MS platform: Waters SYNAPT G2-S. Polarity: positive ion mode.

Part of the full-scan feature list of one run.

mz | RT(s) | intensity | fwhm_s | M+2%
283.139 | 205 | 2.3e3 | 29 | -
461.206 | 205 | 1.5e3 | 26 | -
385.254 | 205 | 1.2e3 | 41 | -
288.202 | 205 | 1.1e3 | 46 | -
543.274 | 205 | 9.7e2 | 24 | -
435.228 | 205 | 9.1e2 | 26 | -
612.296 | 209 | 7.5e3 | 24 | -
249.134 | 209 | 6.5e3 | 21 | -
498.257 | 209 | 6.2e3 | 17 | -
634.278 | 209 | 4.6e3 | 29 | -
656.259 | 209 | 4.5e3 | 21 | -
265.128 | 209 | 3.2e3 | 34 | -
306.189 | 209 | 2.6e3 | 17 | -
484.752 | 209 | 2.3e3 | 21 | -
495.740 | 209 | 1.7e3 | 17 | -
397.207 | 209 | 1.6e3 | 29 | -
366.108 | 209 | 1.1e3 | 58 | -
474.264 | 209 | 1.1e3 | 45 | -
431.225 | 209 | 1.1e3 | 63 | -
380.694 | 209 | 9.6e2 | 21 | -
210.012 | 209 | 9.5e2 | 16 | -
343.194 | 209 | 8.3e2 | 24 | -
450.244 | 209 | 7.1e2 | 38 | -
446.219 | 209 | 6.7e2 | 29 | -
376.194 | 209 | 5.8e2 | 29 | -
252.072 | 213 | 5.9e3 | 21 | -
159.092 | 213 | 5.3e3 | 16 | -
132.080 | 213 | 4.9e3 | 16 | -
142.065 | 213 | 4.5e3 | 16 | -
143.073 | 213 | 4.0e3 | 16 | -
452.251 | 213 | 3.8e3 | 26 | -
339.054 | 213 | 3.3e3 | 26 | -
130.065 | 213 | 2.3e3 | 21 | -
160.076 | 213 | 2.1e3 | 16 | -
115.054 | 213 | 2.0e3 | 16 | -
127.039 | 213 | 1.8e3 | 17 | -
117.057 | 213 | 1.7e3 | 24 | -
311.031 | 213 | 1.6e3 | 16 | -
502.026 | 213 | 1.6e3 | 21 | -
147.113 | 213 | 1.3e3 | 29 | -
326.054 | 213 | 1.1e3 | 45 | -
515.261 | 213 | 8.6e2 | 51 | -
537.274 | 213 | 6.7e2 | 55 | -
423.236 | 218 | 4.2e3 | 29 | -
243.043 | 218 | 4.2e3 | 21 | -
468.243 | 218 | 2.8e3 | 33 | -
351.682 | 218 | 2.6e3 | 26 | -
620.159 | 218 | 2.5e3 | 16 | -
434.229 | 218 | 1.9e3 | 29 | -
508.042 | 218 | 1.9e3 | 17 | -
395.198 | 218 | 1.7e3 | 29 | -
215.139 | 218 | 9.7e2 | 33 | -
185.098 | 221 | 7.5e3 | 22 | -
186.105 | 221 | 6.7e3 | 17 | -
421.136 | 221 | 6.5e3 | 17 | -
230.095 | 221 | 3.5e3 | 17 | -
456.210 | 221 | 3.0e3 | 21 | -
602.298 | 221 | 2.6e3 | 21 | -
427.731 | 221 | 2.3e3 | 17 | -
380.192 | 221 | 1.9e3 | 29 | -
280.121 | 221 | 1.7e3 | 33 | -
476.268 | 221 | 1.1e3 | 24 | -
233.087 | 221 | 8.7e2 | 41 | -
414.269 | 221 | 7.3e2 | 67 | -
526.259 | 221 | 7.0e2 | 55 | -
141.958 | 221 | 6.8e2 | 50 | -
143.118 | 221 | 6.7e2 | 33 | -
466.232 | 221 | 6.4e2 | 17 | -
169.098 | 221 | 6.1e2 | 21 | -
557.249 | 226 | 4.0e3 | 26 | -
110.071 | 226 | 2.0e3 | 34 | -
425.205 | 226 | 2.0e3 | 29 | -
371.238 | 226 | 1.4e3 | 38 | -
155.082 | 226 | 9.1e2 | 62 | -
462.740 | 226 | 9.0e2 | 24 | -
363.199 | 226 | 8.3e2 | 33 | -
426.989 | 226 | 6.7e2 | 24 | -
135.003 | 226 | 6.1e2 | 50 | -
504.246 | 226 | 5.5e2 | 50 | -
276.179 | 230 | 4.4e3 | 12 | -
362.183 | 230 | 1.3e3 | 26 | -
208.943 | 230 | 8.9e2 | 59 | -
192.948 | 230 | 6.5e2 | 41 | -
530.263 | 235 | 1.3e3 | 46 | -
586.270 | 235 | 9.0e2 | 63 | -
214.917 | 235 | 8.4e2 | 55 | -
438.742 | 235 | 6.5e2 | 26 | -
180.088 | 238 | 2.3e3 | 16 | -
436.232 | 238 | 1.5e3 | 26 | -
413.207 | 238 | 1.5e3 | 59 | -
427.250 | 238 | 1.1e3 | 24 | -
151.922 | 238 | 1.1e3 | 168 | -
415.223 | 238 | 9.2e2 | 33 | -
288.921 | 238 | 7.1e2 | 29 | -
302.195 | 242 | 6.3e3 | 29 | -
354.184 | 242 | 2.9e3 | 17 | -
350.074 | 242 | 2.2e3 | 17 | -
272.171 | 242 | 1.3e3 | 100 | -
391.200 | 242 | 1.1e3 | 64 | -
438.233 | 242 | 6.0e2 | 38 | -
503.254 | 247 | 1.5e3 | 55 | -
268.909 | 247 | 1.2e3 | 229 | -
492.258 | 247 | 1.2e3 | 29 | -
412.960 | 247 | 1.2e3 | 17 | -
193.930 | 247 | 8.1e2 | 59 | -
279.864 | 247 | 7.9e2 | 29 | -
201.123 | 247 | 6.4e2 | 50 | -
230.095 | 250 | 7.4e3 | 34 | -
579.284 | 250 | 6.0e3 | 22 | -
520.933 | 250 | 5.5e3 | 26 | -
517.739 | 250 | 1.6e3 | 29 | -
429.240 | 250 | 1.4e3 | 38 | -
592.316 | 250 | 8.6e2 | 34 | -
281.103 | 250 | 8.5e2 | 33 | -
445.235 | 250 | 7.4e2 | 21 | -
369.222 | 250 | 6.9e2 | 21 | -
510.264 | 250 | 6.8e2 | 33 | -
173.080 | 255 | 3.5e3 | 21 | -
434.716 | 255 | 3.2e3 | 52 | -
540.264 | 255 | 1.4e3 | 29 | -
530.767 | 255 | 1.2e3 | 46 | -
490.575 | 255 | 9.3e2 | 21 | -
571.289 | 255 | 8.7e2 | 26 | -
390.952 | 255 | 8.3e2 | 38 | -
480.246 | 255 | 8.0e2 | 29 | -
543.283 | 259 | 4.3e3 | 29 | -
616.307 | 259 | 1.3e3 | 34 | -
357.212 | 259 | 1.2e3 | 29 | -
230.157 | 259 | 1.1e3 | 22 | -
424.737 | 264 | 3.3e3 | 37 | -
846.089 | 264 | 3.0e3 | 52 | -
472.239 | 264 | 1.6e3 | 71 | -
602.304 | 264 | 1.6e3 | 17 | -
555.275 | 264 | 1.1e3 | 33 | -
243.044 | 268 | 6.0e3 | 21 | -
130.065 | 268 | 5.3e3 | 12 | -
434.220 | 268 | 2.2e3 | 42 | -
429.965 | 268 | 1.9e3 | 38 | -
842.081 | 268 | 1.7e3 | 38 | -
467.252 | 268 | 1.3e3 | 42 | -
823.608 | 268 | 9.9e2 | 21 | -
420.040 | 271 | 3.2e3 | 47 | -
330.201 | 271 | 1.7e3 | 17 | -
493.017 | 271 | 1.6e3 | 52 | -
812.613 | 271 | 1.3e3 | 26 | -
397.193 | 271 | 1.2e3 | 29 | -
671.043 | 271 | 9.3e2 | 38 | -
130.050 | 276 | 6.8e3 | 17 | -
667.170 | 276 | 3.7e3 | 21 | -
374.203 | 276 | 2.4e3 | 35 | -
412.557 | 276 | 2.3e3 | 55 | -
315.108 | 276 | 1.9e3 | 21 | -
341.119 | 276 | 1.4e3 | 63 | -
431.531 | 276 | 1.3e3 | 43 | -
487.244 | 276 | 1.2e3 | 22 | -
211.144 | 276 | 1.0e3 | 54 | -
639.199 | 280 | 4.5e3 | 17 | -
461.081 | 280 | 4.3e3 | 47 | -
468.251 | 280 | 4.2e3 | 14 | -
434.466 | 280 | 3.0e3 | 47 | -
573.264 | 280 | 2.9e3 | 21 | -
271.116 | 280 | 2.9e3 | 17 | -
308.090 | 280 | 2.8e3 | 21 | -
359.130 | 280 | 2.0e3 | 68 | -
516.251 | 280 | 1.8e3 | 26 | -
439.013 | 280 | 1.5e3 | 38 | -
439.515 | 280 | 1.4e3 | 55 | -
341.121 | 280 | 1.2e3 | 43 | -
578.951 | 285 | 6.6e3 | 22 | -
521.266 | 285 | 5.4e3 | 54 | -
276.180 | 285 | 5.3e3 | 21 | -
457.110 | 285 | 4.7e3 | 33 | -
632.814 | 285 | 2.9e3 | 21 | -
479.091 | 285 | 2.8e3 | 33 | -
477.046 | 285 | 2.6e3 | 50 | -
430.215 | 285 | 2.0e3 | 55 | -
440.245 | 285 | 1.4e3 | 47 | -
611.328 | 285 | 1.1e3 | 21 | -
497.113 | 289 | 6.7e3 | 21 | -
508.104 | 289 | 4.8e3 | 16 | -
428.034 | 289 | 4.3e3 | 26 | -
670.316 | 289 | 1.9e3 | 35 | -
589.311 | 289 | 1.8e3 | 21 | -
616.313 | 289 | 8.7e2 | 59 | -
538.282 | 289 | 8.4e2 | 54 | -
530.614 | 294 | 7.5e3 | 17 | -
383.208 | 294 | 6.7e3 | 17 | -
383.457 | 294 | 5.1e3 | 12 | -
510.607 | 294 | 4.8e3 | 21 | -
460.255 | 294 | 4.3e3 | 30 | -
550.272 | 294 | 2.7e3 | 21 | -
471.248 | 294 | 1.9e3 | 56 | -
143.118 | 294 | 1.5e3 | 30 | -
568.310 | 294 | 1.2e3 | 51 | -
466.244 | 294 | 9.8e2 | 56 | -
251.136 | 297 | 3.1e3 | 33 | -
610.821 | 297 | 2.7e3 | 16 | -
273.118 | 297 | 2.7e3 | 21 | -
465.253 | 297 | 2.6e3 | 25 | -
632.804 | 297 | 2.1e3 | 26 | -
644.304 | 297 | 2.0e3 | 35 | -
529.254 | 297 | 1.8e3 | 25 | -
523.246 | 297 | 1.8e3 | 38 | -
843.401 | 297 | 1.3e3 | 16 | -
606.316 | 297 | 1.3e3 | 38 | -
605.296 | 297 | 1.2e3 | 30 | -
147.077 | 297 | 1.1e3 | 170 | -
235.059 | 297 | 1.1e3 | 38 | -
686.763 | 301 | 6.7e3 | 21 | -
698.762 | 301 | 6.1e3 | 21 | -
637.331 | 301 | 5.1e3 | 25 | -
709.764 | 301 | 4.5e3 | 21 | -
647.261 | 301 | 3.6e3 | 25 | -
634.320 | 301 | 3.2e3 | 47 | -
640.254 | 301 | 3.2e3 | 21 | -
536.273 | 301 | 2.4e3 | 54 | -
645.312 | 301 | 2.3e3 | 59 | -
657.304 | 301 | 1.8e3 | 63 | -
514.291 | 301 | 1.8e3 | 21 | -
425.232 | 301 | 1.5e3 | 21 | -
412.215 | 301 | 1.4e3 | 26 | -
501.266 | 301 | 1.4e3 | 43 | -
608.292 | 301 | 1.2e3 | 59 | -
551.297 | 306 | 5.4e3 | 17 | -
519.112 | 306 | 4.7e3 | 68 | -
666.316 | 306 | 2.5e3 | 38 | -
275.069 | 306 | 1.2e3 | 35 | -
414.233 | 306 | 1.0e3 | 30 | -
648.296 | 310 | 6.4e3 | 30 | -
720.334 | 310 | 2.2e3 | 21 | -
436.744 | 310 | 1.6e3 | 30 | -
668.332 | 310 | 1.4e3 | 35 | -
357.211 | 310 | 1.2e3 | 26 | -
572.303 | 310 | 1.1e3 | 21 | -
439.234 | 310 | 1.1e3 | 51 | -
655.313 | 310 | 1.0e3 | 30 | -
475.123 | 315 | 2.8e3 | 64 | -
361.141 | 315 | 1.9e3 | 21 | -
391.206 | 315 | 1.8e3 | 56 | -
458.247 | 315 | 1.8e3 | 42 | -
626.314 | 315 | 1.8e3 | 33 | -
213.123 | 315 | 1.3e3 | 30 | -
558.281 | 315 | 1.3e3 | 73 | -
643.301 | 318 | 2.0e3 | 26 | -
571.305 | 318 | 1.9e3 | 30 | -
554.293 | 318 | 1.7e3 | 21 | -
593.297 | 318 | 1.6e3 | 17 | -
616.980 | 318 | 1.4e3 | 33 | -
225.109 | 318 | 1.4e3 | 42 | -
477.247 | 318 | 1.2e3 | 42 | -
631.303 | 318 | 1.1e3 | 38 | -
620.310 | 318 | 1.0e3 | 35 | -
381.209 | 323 | 2.1e3 | 25 | -
665.321 | 323 | 2.1e3 | 35 | -
536.264 | 323 | 2.0e3 | 54 | -
662.330 | 323 | 2.0e3 | 54 | -
573.286 | 323 | 1.8e3 | 98 | -
477.259 | 323 | 1.7e3 | 38 | -
535.268 | 323 | 1.7e3 | 30 | -
743.348 | 323 | 1.6e3 | 30 | -
602.299 | 323 | 1.4e3 | 46 | -
405.214 | 323 | 1.3e3 | 21 | -
571.286 | 323 | 1.2e3 | 42 | -
592.295 | 323 | 1.2e3 | 30 | -
569.291 | 323 | 1.1e3 | 26 | -
468.227 | 323 | 1.1e3 | 30 | -
644.323 | 323 | 1.1e3 | 51 | -
517.261 | 323 | 1.1e3 | 37 | -
516.262 | 323 | 1.0e3 | 30 | -
617.303 | 323 | 1.0e3 | 33 | -
829.093 | 327 | 7.5e3 | 12 | -
480.239 | 327 | 4.3e3 | 63 | -
553.256 | 327 | 4.2e3 | 35 | -
494.254 | 327 | 3.5e3 | 38 | -
560.282 | 327 | 2.6e3 | 47 | -
645.293 | 327 | 2.4e3 | 38 | -
608.952 | 327 | 2.1e3 | 30 | -
129.102 | 327 | 2.1e3 | 168 | -
462.985 | 327 | 2.0e3 | 21 | -
541.287 | 327 | 1.8e3 | 47 | -
383.229 | 327 | 1.7e3 | 26 | -
660.331 | 327 | 1.6e3 | 42 | -
585.308 | 327 | 1.5e3 | 59 | -
532.269 | 327 | 1.4e3 | 72 | -
643.286 | 327 | 1.4e3 | 73 | -
624.307 | 327 | 1.2e3 | 59 | -
549.288 | 327 | 1.2e3 | 38 | -
702.322 | 327 | 1.0e3 | 33 | -
246.123 | 331 | 2.9e3 | 16 | -
475.252 | 331 | 2.6e3 | 51 | -
640.328 | 331 | 2.5e3 | 30 | -
467.266 | 331 | 2.1e3 | 47 | -
136.076 | 331 | 1.9e3 | 93 | -
490.266 | 331 | 1.8e3 | 35 | -
604.298 | 331 | 1.7e3 | 51 | -
188.070 | 331 | 1.6e3 | 21 | -
722.858 | 331 | 1.3e3 | 25 | -
436.217 | 331 | 1.3e3 | 30 | -
589.303 | 331 | 1.1e3 | 25 | -
272.170 | 331 | 1.0e3 | 25 | -
582.300 | 336 | 4.7e3 | 17 | -
411.217 | 336 | 2.4e3 | 16 | -
600.282 | 336 | 2.1e3 | 101 | -
633.331 | 336 | 2.0e3 | 30 | -
589.293 | 336 | 1.5e3 | 56 | -
700.316 | 336 | 1.4e3 | 30 | -
534.276 | 336 | 1.3e3 | 56 | -
500.246 | 336 | 1.1e3 | 75 | -
512.267 | 339 | 2.4e3 | 38 | -
468.275 | 339 | 2.4e3 | 17 | -
685.310 | 339 | 2.2e3 | 30 | -
662.340 | 339 | 1.9e3 | 26 | -
507.257 | 339 | 1.4e3 | 63 | -
471.252 | 339 | 1.4e3 | 30 | -
615.280 | 339 | 1.4e3 | 26 | -
556.284 | 339 | 1.3e3 | 38 | -
547.255 | 339 | 1.3e3 | 17 | -
552.753 | 339 | 1.2e3 | 21 | -
139.988 | 339 | 1.2e3 | 67 | -
482.250 | 339 | 1.1e3 | 51 | -
197.128 | 344 | 4.2e3 | 30 | -
540.276 | 344 | 3.7e3 | 30 | -
503.255 | 348 | 3.7e3 | 26 | -
603.848 | 348 | 2.0e3 | 30 | -
588.286 | 348 | 1.8e3 | 21 | -
580.289 | 348 | 1.5e3 | 75 | -
653.315 | 348 | 1.4e3 | 56 | -
519.258 | 348 | 1.2e3 | 26 | -
538.251 | 348 | 1.1e3 | 30 | -
136.932 | 348 | 1.0e3 | 26 | -
561.280 | 353 | 7.6e3 | 16 | -
494.014 | 353 | 7.2e3 | 16 | -
572.272 | 353 | 5.3e3 | 21 | -
494.264 | 353 | 5.3e3 | 16 | -
550.275 | 353 | 2.8e3 | 21 | -
680.337 | 353 | 2.0e3 | 43 | -
666.310 | 353 | 1.9e3 | 16 | -
618.297 | 353 | 1.9e3 | 38 | -
522.250 | 353 | 1.8e3 | 30 | -
584.300 | 353 | 1.3e3 | 26 | -
503.207 | 353 | 1.1e3 | 16 | -
742.337 | 353 | 1.1e3 | 30 | -
681.348 | 357 | 4.7e3 | 30 | -
824.109 | 357 | 4.4e3 | 21 | -
839.072 | 357 | 4.2e3 | 21 | -
412.558 | 357 | 1.9e3 | 21 | -
628.327 | 357 | 1.8e3 | 35 | -
585.799 | 357 | 1.7e3 | 46 | -
635.799 | 357 | 1.6e3 | 26 | -
307.079 | 360 | 6.7e3 | 65 | -
830.121 | 360 | 4.4e3 | 16 | -
603.646 | 360 | 3.7e3 | 47 | -
603.448 | 360 | 3.3e3 | 51 | -
477.046 | 360 | 2.8e3 | 21 | -
665.337 | 360 | 2.4e3 | 56 | -
420.039 | 360 | 2.3e3 | 21 | -
562.299 | 360 | 1.8e3 | 26 | -
571.277 | 360 | 1.8e3 | 46 | -
846.088 | 360 | 1.7e3 | 21 | -
636.322 | 360 | 1.1e3 | 43 | -
703.334 | 360 | 1.0e3 | 25 | -
497.112 | 365 | 6.1e3 | 59 | -
428.035 | 365 | 4.3e3 | 63 | -
479.258 | 365 | 3.4e3 | 16 | -
471.223 | 365 | 2.6e3 | 30 | -
603.260 | 365 | 2.4e3 | 26 | -
512.768 | 365 | 2.3e3 | 42 | -
516.087 | 365 | 2.1e3 | 64 | -
644.332 | 365 | 2.0e3 | 35 | -
524.265 | 365 | 1.6e3 | 30 | -
584.291 | 369 | 6.7e3 | 14 | -
494.014 | 369 | 5.1e3 | 22 | -
508.104 | 369 | 4.4e3 | 68 | -
469.246 | 369 | 4.4e3 | 25 | -
658.346 | 369 | 3.3e3 | 26 | -
692.333 | 369 | 2.3e3 | 43 | -
308.089 | 369 | 2.2e3 | 38 | -
645.307 | 369 | 1.9e3 | 47 | -
572.305 | 369 | 1.6e3 | 42 | -
519.094 | 369 | 1.5e3 | 51 | -
740.352 | 369 | 1.3e3 | 26 | -
589.282 | 374 | 4.9e3 | 12 | -
461.080 | 374 | 4.4e3 | 12 | -
530.269 | 374 | 4.1e3 | 63 | -
567.280 | 374 | 2.5e3 | 35 | -
742.363 | 374 | 2.0e3 | 25 | -
542.266 | 374 | 1.7e3 | 26 | -
561.290 | 374 | 1.4e3 | 38 | -
709.334 | 374 | 1.4e3 | 30 | -
423.222 | 374 | 1.3e3 | 30 | -
363.217 | 378 | 4.6e3 | 21 | -
263.139 | 378 | 4.3e3 | 47 | -
590.296 | 378 | 3.8e3 | 33 | -
601.303 | 378 | 3.1e3 | 25 | -
591.272 | 378 | 2.5e3 | 21 | -
546.268 | 378 | 1.6e3 | 68 | -
502.269 | 378 | 1.5e3 | 43 | -
663.329 | 378 | 1.4e3 | 26 | -
656.318 | 378 | 1.3e3 | 33 | -
130.966 | 383 | 1.9e3 | 208 | -
